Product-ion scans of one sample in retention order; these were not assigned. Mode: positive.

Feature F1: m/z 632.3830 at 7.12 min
154.050:4 158.963:3 182.150:4 210.147:9 225.077:3 226.951:6 235.103:3 235.127:3 241.066:11 268.108:3 288.184:4 350.159:4 362.923:4 368.167:12 369.165:4 424.116:3 496.269:3 629.014:3 629.097:6 630.099:3 630.374:8 632.387:100

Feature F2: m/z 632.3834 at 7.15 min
141.014:3 210.149:13 226.952:3 232.130:4 233.134:2 241.067:15 242.069:3 254.099:2 267.132:4 268.135:2 322.170:3 352.179:2 363.184:2 368.170:15 369.168:5 378.184:2 390.269:2 424.121:2 430.922:2 495.268:11 496.272:2 632.390:100

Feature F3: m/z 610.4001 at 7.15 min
156.138:9 166.088:10 172.043:8 210.148:100 211.152:14 212.148:10 216.124:7 226.954:7 235.131:7 240.922:11 308.178:8 362.871:8 383.298:10 474.261:8 494.772:10 496.890:8 501.253:8 542.141:8 559.509:9 589.303:10 607.275:8 608.423:13

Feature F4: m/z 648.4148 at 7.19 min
166.084:1 183.065:1 210.149:3 222.145:1 238.103:1 239.089:1 262.141:9 263.144:2 294.166:1 362.193:11 363.196:3 364.199:1 366.186:1 367.188:1 394.220:9 395.224:2 489.292:2 521.318:1 534.351:1 616.392:2 617.396:1 648.420:100

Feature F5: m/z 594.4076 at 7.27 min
100.112:22 181.116:12 182.151:17 183.155:10 210.150:100 211.152:12 212.156:11 213.154:11 232.139:14 324.219:10 383.294:11 405.265:19 422.251:12 454.267:13 484.802:10 495.341:15 495.913:11 497.212:13 503.262:10 509.321:11 523.856:10 577.334:12

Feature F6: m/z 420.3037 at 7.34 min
125.057:6 132.991:7 149.026:7 157.122:6 283.125:8 304.986:5 315.160:5 374.264:15 375.284:7 417.257:4 417.294:4 418.302:7 420.309:100

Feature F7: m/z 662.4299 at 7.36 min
194.086:5 199.109:5 210.148:9 253.111:8 262.139:16 308.189:5 362.194:10 363.195:6 379.221:5 381.216:5 408.236:23 526.320:5 535.326:9 546.869:5 548.364:5 561.350:6 594.792:5 607.715:5 616.397:6 629.841:5 660.412:9 662.434:100

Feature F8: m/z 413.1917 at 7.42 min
146.103:8 173.096:6 181.098:6 184.997:9 197.131:7 235.151:8 263.165:8 273.134:7 277.139:7 309.885:11 321.123:6 337.238:7 338.234:6 338.871:6 340.837:7 348.208:8 369.179:6 371.167:6 408.235:8 411.317:7 413.193:100

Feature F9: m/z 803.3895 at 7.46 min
210.152:7 226.948:6 288.915:5 301.216:5 319.229:5 332.995:5 337.237:4 385.170:7 413.192:100 414.195:30 415.193:11 463.199:6 524.095:5 530.860:5 563.791:5 721.411:6 735.231:13 759.043:5

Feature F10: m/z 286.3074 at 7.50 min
182.074:4 203.145:4 217.113:5 220.935:3 267.809:4 284.289:3 284.325:10 286.309:100

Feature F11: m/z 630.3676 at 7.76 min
100.111:1 182.153:5 210.146:6 211.152:3 232.131:7 233.138:2 239.056:1 250.141:2 252.085:1 258.108:3 276.120:4 305.186:1 366.149:2 376.173:18 377.176:4 377.240:3 378.239:1 379.184:1 380.180:1 424.901:2 503.270:2 630.372:100

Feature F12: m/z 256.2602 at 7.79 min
102.095:7 189.167:7 211.108:5 240.270:6 256.261:100

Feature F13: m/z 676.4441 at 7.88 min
204.145:11 205.125:13 219.101:14 233.139:14 246.140:11 262.137:48 263.139:11 306.197:11 346.057:12 362.194:17 376.209:11 422.253:39 442.112:12 451.284:11 473.377:11 488.298:18 503.331:14 543.839:15 549.354:14 558.835:12 604.707:12 676.451:100

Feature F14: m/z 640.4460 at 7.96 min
100.108:8 166.083:7 195.121:9 198.107:7 210.149:100 211.151:16 212.147:8 224.160:13 226.944:7 279.233:8 302.878:9 340.135:7 340.209:7 355.262:9 385.263:6 388.281:7 504.155:7 510.413:11 569.251:7 594.420:18 595.409:14 638.424:7

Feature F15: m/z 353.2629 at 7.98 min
123.041:7 125.989:6 179.110:6 194.129:8 218.935:6 267.157:6 271.144:7 277.188:6 281.088:8 291.273:6 293.260:6 306.150:6 308.872:6 309.152:8 309.881:6 313.281:6 313.306:6 315.052:6 317.293:8 329.205:6 336.332:7 353.267:100

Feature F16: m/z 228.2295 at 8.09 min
97.102:5 99.945:5 130.997:5 145.930:12 145.954:5 163.938:5 164.938:5 182.975:5 213.137:6 228.231:100

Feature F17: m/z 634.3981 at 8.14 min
157.118:16 185.115:23 210.189:54 211.195:25 212.146:17 225.119:100 226.998:24 232.187:13 233.191:13 277.214:14 312.248:13 340.932:13 342.201:14 350.238:13 352.246:65 353.243:17 353.349:14 363.004:18 479.370:28 548.335:16 549.361:17 631.514:18

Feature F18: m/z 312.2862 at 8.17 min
95.123:80 99.125:80 122.952:82 155.175:76 161.166:78 164.183:80 173.191:98 176.026:100 218.168:71 233.021:88 249.295:84 257.298:71 267.182:86 275.852:78 309.329:76 309.378:73

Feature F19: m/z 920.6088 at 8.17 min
194.195:25 210.197:19 250.249:38 278.287:18 367.376:19 368.319:17 377.401:26 393.402:17 419.464:95 420.466:31 476.504:76 495.480:17 506.500:24 532.594:100 533.596:34 548.594:51 549.597:19 562.586:38 605.657:17 634.670:29 650.671:85 651.671:22

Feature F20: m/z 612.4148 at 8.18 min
122.086:4 156.205:15 157.148:16 159.038:5 185.156:12 233.045:4 284.301:5 301.376:12 312.311:100 313.313:33 314.320:13 498.013:4

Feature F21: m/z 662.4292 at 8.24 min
210.240:18 217.014:14 232.225:21 253.207:43 254.214:11 262.248:44 263.245:12 295.054:13 362.345:100 362.393:11 363.347:18 408.408:48 409.409:26 463.397:12 472.491:12 489.497:19 535.557:18 565.266:11 599.040:14 616.656:27 617.654:15 629.145:14

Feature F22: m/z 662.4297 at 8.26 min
143.188:15 159.043:18 207.169:15 210.234:19 231.007:15 253.209:44 262.254:78 285.285:15 292.801:20 306.265:17 343.367:14 345.799:18 362.348:100 384.999:15 408.408:64 489.498:18 518.527:16 532.294:17 535.559:23 558.222:15 595.065:14 632.545:16

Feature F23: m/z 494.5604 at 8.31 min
159.028:41 203.212:40 225.034:38 227.042:100 287.312:47 289.045:43 323.876:59 330.378:39 331.323:37 393.965:40 425.087:43 429.385:39 451.023:60 472.025:39 472.077:48 476.030:72 483.587:52

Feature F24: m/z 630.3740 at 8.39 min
125.069:5 138.152:6 156.198:5 157.148:5 185.157:4 210.237:19 225.168:100 226.146:4 226.175:4 232.926:5 250.253:4 263.246:5 289.041:10 312.304:5 352.320:57 363.087:4 419.060:4 479.475:10 480.482:6 480.523:5 562.699:5 628.701:6

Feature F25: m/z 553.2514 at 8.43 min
227.048:91 228.253:42 344.371:45 370.092:44 383.345:47 419.060:42 419.357:100 420.358:38 421.370:47 422.065:47 435.100:51 435.532:58 480.981:42 528.736:65 536.403:43

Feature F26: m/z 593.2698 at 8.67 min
158.964:9 254.110:9 285.162:9 288.959:9 411.302:8 431.199:7 433.218:8 459.262:9 461.222:10 462.244:13 462.287:10 465.309:9 487.236:8 505.232:8 506.221:7 515.229:10 526.850:8 533.253:25 534.252:24 535.261:8 545.259:10 593.274:100

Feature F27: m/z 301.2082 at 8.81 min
158.963:10 211.145:10 230.858:8 235.130:8 240.237:8 241.240:8 257.255:8 258.247:16 258.282:5 259.150:8 259.257:7 281.186:7 301.210:100

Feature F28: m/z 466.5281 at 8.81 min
215.253:7 238.017:6 242.289:5 244.967:5 270.319:5 293.108:6 313.203:4 335.096:5 399.034:5 401.128:5 407.158:6 434.245:5 442.170:5 450.360:5 459.795:7 466.532:100

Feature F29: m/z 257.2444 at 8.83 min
70.919:5 97.065:5 103.076:14 111.081:5 117.088:7 118.094:4 135.122:5 137.839:5 143.106:4 145.116:8 149.133:6 156.890:4 163.149:5 173.157:7 177.161:5 187.169:6 191.044:4 201.188:7 215.202:7 237.215:5 238.183:5 257.247:100

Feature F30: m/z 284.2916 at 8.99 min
102.089:3 129.107:3 142.162:3 150.104:3 163.154:3 167.141:2 215.220:2 226.216:3 228.163:2 248.242:2 268.300:2 280.046:3 284.294:100

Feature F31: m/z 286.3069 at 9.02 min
113.997:5 125.962:6 155.085:5 159.114:10 167.100:5 208.145:5 213.166:6 216.922:5 220.935:5 227.064:5 227.130:7 231.025:5 237.161:5 239.074:6 241.128:5 268.296:8 284.293:100 286.308:92

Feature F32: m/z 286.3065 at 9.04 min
116.104:4 122.052:3 123.046:4 127.149:4 149.130:3 155.110:4 168.038:3 214.018:3 218.132:4 220.935:3 243.095:3 248.157:4 268.183:3 268.294:7 269.298:3 279.938:3 284.066:3 284.294:17 284.332:9 286.310:100

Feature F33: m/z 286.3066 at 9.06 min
99.124:5 128.156:5 163.072:5 242.252:4 254.998:5 268.294:4 270.290:5 283.741:4 284.139:5 284.294:28 286.310:100

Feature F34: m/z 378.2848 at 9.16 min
106.946:62 198.963:71 208.140:84 235.136:71 242.993:71 245.157:66 264.140:100 277.136:52 301.892:60 323.217:71 324.058:71 329.336:62 361.283:72

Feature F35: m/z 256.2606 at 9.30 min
109.097:6 111.089:6 132.088:7 154.155:7 172.171:6 197.911:6 200.975:10 233.049:6 233.905:5 237.115:7 238.253:7 253.951:6 254.151:6 256.263:100

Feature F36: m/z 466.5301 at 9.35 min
190.047:3 214.257:3 226.952:4 242.286:5 270.315:4 291.759:3 380.169:4 424.926:4 463.315:3 466.532:100

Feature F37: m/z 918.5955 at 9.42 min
260.122:6 278.136:5 395.251:6 490.290:4 505.286:5 632.388:100 633.390:40 634.392:8 918.603:60

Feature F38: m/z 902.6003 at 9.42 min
168.102:6 180.057:6 183.063:6 226.952:16 260.124:10 278.136:10 333.247:8 430.925:8 493.293:6 603.193:6 618.371:18 632.387:100 633.392:31 634.389:12 636.445:9 770.847:7 817.704:6 837.590:6 843.846:6 888.680:6 900.588:7 902.600:37

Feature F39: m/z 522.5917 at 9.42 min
151.101:7 173.135:6 184.885:8 270.315:6 297.842:6 341.227:5 388.847:9 426.848:5 436.525:5 445.150:7 451.844:7 479.261:5 489.811:5 520.571:6 522.596:100

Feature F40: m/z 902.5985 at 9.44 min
168.131:8 210.193:6 226.997:12 238.142:7 260.175:8 278.192:8 305.255:9 333.321:11 378.268:16 395.337:13 415.417:7 490.398:9 547.475:6 618.505:12 623.499:10 632.522:100 633.527:49 634.536:16 635.523:12 771.002:7 792.980:6 900.786:7

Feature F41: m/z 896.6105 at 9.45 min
182.196:7 196.175:7 210.194:100 211.197:13 278.197:8 288.980:7 292.251:7 328.247:7 341.286:7 395.328:13 401.347:21 431.316:7 513.989:7 565.406:6 578.507:6 588.533:6 610.531:17 611.537:10 612.531:7 632.525:43 670.594:7 749.245:6

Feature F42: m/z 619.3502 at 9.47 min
124.953:15 153.118:19 159.029:16 183.140:14 210.245:35 211.243:29 212.256:15 217.136:14 227.055:15 250.267:17 265.216:25 291.342:15 341.356:17 342.375:18 365.313:100 366.321:27 415.251:18 492.465:20 493.472:16 518.225:15 584.638:15 617.689:52

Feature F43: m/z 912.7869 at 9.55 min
158.961:5 226.955:6 234.146:10 250.150:5 260.125:14 268.141:5 278.132:11 294.944:6 360.164:6 378.186:7 395.238:9 435.840:5 437.187:7 466.778:9 505.286:9 568.897:6 588.305:6 632.388:100 633.388:7 634.404:5 706.852:6 845.745:9

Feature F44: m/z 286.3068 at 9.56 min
54.971:6 145.120:7 197.047:7 220.933:11 230.877:7 261.888:5 284.291:8 284.330:5 286.310:100

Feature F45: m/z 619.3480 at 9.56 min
168.103:11 210.144:15 225.074:8 233.132:9 261.130:8 263.119:9 265.109:22 311.313:9 358.772:9 361.162:9 362.316:7 365.159:51 365.928:7 366.162:12 399.301:7 492.254:7 493.257:14 505.288:8 599.076:7 617.385:7 617.435:7 619.357:100

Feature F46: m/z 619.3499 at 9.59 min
155.071:6 174.955:6 182.156:6 210.145:21 211.148:6 225.113:5 263.128:7 264.166:6 350.150:9 361.869:6 363.184:6 365.157:46 366.160:10 381.297:5 393.997:6 483.275:6 486.852:8 492.249:11 585.397:6 617.345:5 617.478:5 619.355:100

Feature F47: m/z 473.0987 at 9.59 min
116.052:16 117.056:8 119.054:11 128.147:10 172.114:69 173.119:7 174.109:9 210.086:7 270.977:8 271.978:7 287.038:5 288.042:6 319.994:7 407.837:8 466.533:7 471.103:95 471.291:9 471.337:15 473.104:100

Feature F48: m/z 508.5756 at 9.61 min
191.108:9 226.954:9 254.275:8 258.292:7 258.846:7 270.317:7 279.713:10 284.292:8 306.895:9 308.905:8 373.829:8 440.347:7 471.109:6 489.785:8 506.560:5 508.582:100

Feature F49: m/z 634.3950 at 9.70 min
100.114:8 158.964:12 210.149:19 212.794:8 225.073:38 226.069:8 226.951:28 227.955:9 232.128:13 234.145:11 251.145:9 336.928:9 352.171:18 362.926:24 364.927:9 430.918:25 498.895:13 598.396:21 599.406:16 619.290:10 631.439:12 634.400:100

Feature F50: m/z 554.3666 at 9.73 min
129.985:6 188.096:10 216.925:7 226.948:7 230.922:9 236.903:9 248.170:9 298.310:7 414.869:7 420.882:7 483.361:8 528.005:9 544.399:6 551.621:7 551.884:9 552.401:9 552.434:8 554.368:100

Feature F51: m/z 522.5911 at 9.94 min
184.887:2 224.104:2 226.948:2 252.877:2 270.315:5 317.903:2 320.864:3 321.862:1 381.300:3 388.851:2 410.861:2 481.286:2 483.204:2 488.323:5 513.441:2 514.266:4 519.316:2 520.584:8 520.973:3 522.596:100

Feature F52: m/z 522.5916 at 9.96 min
144.984:2 179.884:2 184.892:3 195.099:2 196.919:2 226.956:2 235.137:2 252.881:2 259.145:2 264.941:2 270.317:3 294.941:2 320.857:3 381.298:2 386.860:2 388.850:2 393.670:2 426.254:2 446.286:2 519.280:2 520.586:8 522.597:100

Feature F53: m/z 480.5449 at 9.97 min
228.284:7 257.304:5 399.357:6 438.450:6 443.130:5 480.548:100

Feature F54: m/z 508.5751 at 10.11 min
121.037:2 158.975:2 169.085:3 176.975:2 190.910:2 195.105:3 219.171:2 220.931:2 226.954:8 256.300:2 268.294:2 414.793:2 439.792:2 439.872:3 442.875:2 443.821:2 443.876:2 446.862:2 471.806:3 493.749:3 506.564:4 508.581:100

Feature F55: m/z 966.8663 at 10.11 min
200.947:4 226.952:11 430.909:6 430.951:4 452.243:5 494.351:6 494.565:100 495.299:23 495.568:37 495.869:4 496.301:14 496.573:11 959.865:4

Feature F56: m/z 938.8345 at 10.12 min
158.966:8 210.146:9 226.950:15 227.956:9 243.937:7 329.239:10 388.835:9 466.532:100 467.535:55 468.537:15 469.569:8 494.573:9 495.309:10 514.362:8 522.600:8 566.881:9 637.386:10 659.258:12 668.885:8 725.844:8 842.894:8 938.833:10

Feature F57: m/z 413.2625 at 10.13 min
107.086:5 107.967:5 135.063:8 159.964:5 247.177:5 274.940:5 279.197:6 301.138:16 335.764:6 371.157:8 372.902:6 410.370:5 410.471:17 411.474:8 413.265:100

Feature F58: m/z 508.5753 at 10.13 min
226.952:6 242.280:5 270.313:5 271.325:5 284.330:5 306.893:7 324.822:5 349.814:5 362.917:5 381.286:4 440.160:5 442.878:6 466.301:5 490.526:5 508.581:100

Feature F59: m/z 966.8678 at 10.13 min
226.951:5 494.565:100 495.295:15 495.568:21 496.296:5 496.573:6 966.874:6

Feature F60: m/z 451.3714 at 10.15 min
226.953:5 244.926:4 256.262:4 293.285:4 336.840:4 381.296:12 382.300:4 383.304:3 389.855:4 397.294:4 405.276:5 407.351:4 409.329:4 413.262:20 414.265:4 432.700:3 448.706:3 451.376:100

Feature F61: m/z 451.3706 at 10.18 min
128.138:6 130.963:8 227.946:6 249.935:6 313.180:5 319.153:5 365.132:6 381.296:12 403.183:5 413.260:10 414.273:7 451.374:100

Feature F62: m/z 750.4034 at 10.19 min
149.140:9 158.962:8 226.950:17 319.146:8 320.232:9 331.144:8 342.209:8 357.054:10 391.277:16 444.873:9 466.545:10 494.569:14 524.594:9 534.391:11 695.351:12 709.096:11 709.381:100 710.376:23 711.387:32 712.389:35 747.846:13 750.412:16

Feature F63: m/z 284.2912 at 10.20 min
100.850:2 125.132:1 154.159:1 172.170:1 237.222:2 243.141:1 266.283:3 268.293:1 282.281:1 282.328:1 284.294:100

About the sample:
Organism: Cyanobacteria
Acquired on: maXis
Preparation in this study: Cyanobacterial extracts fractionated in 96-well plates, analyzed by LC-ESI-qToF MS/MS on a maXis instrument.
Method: LC-ESI-qToF MS/MS, maXis
Title: Cyanobacteria
